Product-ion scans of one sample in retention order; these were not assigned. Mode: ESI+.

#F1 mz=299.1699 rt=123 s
strong (>30%): 299.1701
medium (5-30%): 110.0964 153.1007 154.0965 164.0808 281.1672

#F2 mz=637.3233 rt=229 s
strong (>30%): 343.1636 344.1715 637.3248
medium (5-30%): 345.1742 469.2578 470.2588 512.2375 513.2434
weak (<5%): 346.1784 468.2515 633.8381 634.3423

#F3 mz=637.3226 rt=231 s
strong (>30%): 343.1651 344.1724 469.2598 637.3215
medium (5-30%): 180.0986 345.1751 470.2598 512.2433 513.2448 602.0301 633.8410 634.3512
weak (<5%): 333.0632 468.2492

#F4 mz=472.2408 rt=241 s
strong (>30%): 180.1003
medium (5-30%): 124.0753 166.0857 168.0656 303.1682 345.1797 346.1821 347.1589 348.1609 470.2568

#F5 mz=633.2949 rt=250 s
strong (>30%): 383.1266 401.1363 508.2105 509.2160 633.2964
medium (5-30%): 345.1788 361.1422 402.1436 470.2660 510.2241 526.2253 527.2271 595.3478 596.3613 622.0252

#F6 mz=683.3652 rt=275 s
strong (>30%): 266.1016 303.1683
medium (5-30%): 126.0892 168.0979 176.1029 192.1010 194.1163 195.1214 204.0992 220.0954 267.1039 293.1814 304.1707 319.2021 391.1893 470.2654 622.0395
weak (<5%): 180.0986 345.1823

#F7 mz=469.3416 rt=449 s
strong (>30%): 469.3391
weak (<5%): 451.3297

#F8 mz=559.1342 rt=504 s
strong (>30%): 559.1295
medium (5-30%): 285.0084

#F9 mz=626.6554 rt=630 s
strong (>30%): 623.0319 624.0332
medium (5-30%): 477.9921 541.0058 542.0080 559.0205 625.0351
weak (<5%): 190.8996 245.9345 332.9613 393.9694 394.9750 413.9759 416.9731 456.9895 475.9852 476.9976 478.9897 479.9896 540.0009 560.0205 622.0344

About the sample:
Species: Homo sapiens
Mass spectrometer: impact
Study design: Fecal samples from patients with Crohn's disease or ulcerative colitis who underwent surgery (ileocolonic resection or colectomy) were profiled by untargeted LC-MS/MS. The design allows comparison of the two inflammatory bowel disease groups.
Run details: clinical group: ulcerative colitis; material: feces; treatment: surgery (ileocolonic resection or colectomy)
Title: SEED Grants - IBD Fecal
